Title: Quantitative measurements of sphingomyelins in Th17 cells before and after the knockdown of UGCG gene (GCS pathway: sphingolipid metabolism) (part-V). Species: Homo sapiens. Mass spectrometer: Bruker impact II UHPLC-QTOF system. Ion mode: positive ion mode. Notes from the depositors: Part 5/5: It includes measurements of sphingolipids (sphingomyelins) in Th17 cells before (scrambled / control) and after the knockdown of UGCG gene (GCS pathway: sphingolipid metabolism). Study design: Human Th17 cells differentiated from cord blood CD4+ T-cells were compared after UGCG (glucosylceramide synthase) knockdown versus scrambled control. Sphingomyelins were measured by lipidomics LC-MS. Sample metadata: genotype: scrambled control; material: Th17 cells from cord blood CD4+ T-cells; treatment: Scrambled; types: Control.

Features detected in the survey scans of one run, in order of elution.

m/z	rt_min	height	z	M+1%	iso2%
719.443	2.52	8.8e2	2	90	-
588.381	2.53	3.5e3	1	38	15
697.429	2.53	1.4e3	2	90	-
350.172	2.53	1.3e3	-	-	-
655.501	2.53	9.4e2	1	51	-
653.402	2.53	3.2e3	2	63	-
328.206	2.53	2.4e3	1	31	-
370.213	2.54	1.4e3	-	-	-
675.416	2.55	2.1e3	2	82	-
393.197	2.55	9.6e2	-	-	-
609.376	2.56	4.6e3	2	75	-
631.389	2.56	3.4e3	2	72	-
269.245	2.56	1.7e3	-	-	-
587.363	2.57	5.1e3	2	71	-
565.350	2.58	5.4e3	2	75	-
335.123	2.59	1.6e3	-	-	-
313.140	2.59	1.1e3	-	-	-
1068.632	2.59	1.0e3	1	81	28
266.207	2.59	8.5e2	-	-	-
980.585	2.60	1.9e3	1	63	29
588.369	2.60	1.4e3	-	-	-
499.311	2.61	5.1e3	2	55	-
351.096	2.61	2.4e3	1	27	-
206.086	2.61	9.6e2	-	-	-
515.364	2.61	8.9e2	-	-	-
493.350	2.61	8.5e2	2	53	-
537.376	2.61	8.4e2	-	-	-
697.447	2.61	8.1e2	2	70	-
477.298	2.62	3.4e3	2	52	-
936.560	2.62	2.9e3	1	55	18
366.001	2.62	2.2e3	1	26	60
455.286	2.62	2.0e3	2	51	-
407.028	2.62	1.8e3	1	24	57
1024.608	2.62	1.5e3	1	64	24
384.012	2.62	1.1e3	-	-	-
350.251	2.62	1.1e3	-	-	-
340.354	2.62	7.9e2	-	-	-
653.924	2.62	7.7e2	-	-	-
267.169	2.63	8.4e2	-	-	-
433.273	2.63	8.1e2	2	51	-
848.510	2.64	5.3e3	1	46	17
892.535	2.64	4.0e3	1	56	-
478.301	2.64	9.6e2	-	-	-
840.563	2.64	8.4e2	-	-	-
804.484	2.65	5.2e3	1	53	17
752.510	2.65	2.0e3	1	46	-
375.059	2.65	1.6e3	1	34	63
352.040	2.65	1.4e3	-	-	-
302.285	2.65	1.2e3	-	-	-
796.537	2.65	1.1e3	1	46	-
792.562	2.65	8.1e2	1	43	-
708.484	2.66	3.1e3	1	43	-
360.101	2.66	1.6e3	-	-	-
272.108	2.66	1.5e3	-	-	-
200.198	2.66	1.4e3	-	-	-
312.194	2.66	1.0e3	-	-	-
760.458	2.67	4.6e3	1	50	18
716.433	2.67	4.2e3	-	-	-
242.878	2.67	8.7e2	-	-	-
354.038	2.67	8.4e2	-	-	-
205.083	2.68	4.9e3	-	-	-
359.089	2.68	3.9e3	-	-	-
704.511	2.68	1.4e3	1	50	-
748.537	2.68	1.1e3	1	39	-
646.406	2.68	1.0e3	-	-	-
281.167	2.68	1.0e3	-	-	-
664.459	2.69	4.1e3	1	38	13
358.104	2.69	2.7e3	-	-	-
579.289	2.69	2.2e3	1	42	-
660.484	2.69	1.8e3	1	40	-
331.245	2.70	3.1e3	1	28	-
672.406	2.70	3.0e3	1	47	13
717.436	2.70	1.9e3	1	34	-
361.087	2.70	1.5e3	1	27	-
609.394	2.70	1.0e3	-	-	-
628.380	2.70	2.1e3	1	40	22
588.383	2.70	2.0e3	1	47	-
616.459	2.70	1.6e3	1	44	-
285.159	2.70	9.0e2	-	-	-
576.407	2.71	5.9e3	1	39	-
620.433	2.71	5.4e3	1	36	12
342.370	2.71	1.8e3	1	25	-
298.344	2.71	1.5e3	-	-	-
391.199	2.71	1.3e3	-	-	-
540.328	2.71	8.2e2	1	52	-
330.261	2.72	4.2e3	-	-	-
572.433	2.72	2.0e3	1	29	-
597.477	2.72	1.8e3	1	41	-
300.990	2.72	1.2e3	-	-	-
270.241	2.72	1.1e3	-	-	-
354.241	2.72	1.1e3	-	-	-
370.215	2.72	9.1e2	-	-	-
382.919	2.72	8.3e2	-	-	-
380.922	2.73	1.5e3	-	-	-
584.353	2.73	1.3e3	1	47	-
353.246	2.73	1.0e3	-	-	-
358.125	2.73	9.1e2	-	-	-
587.382	2.73	9.0e2	-	-	-
655.501	2.73	8.8e2	1	50	-
362.911	2.74	4.1e3	1	18	60
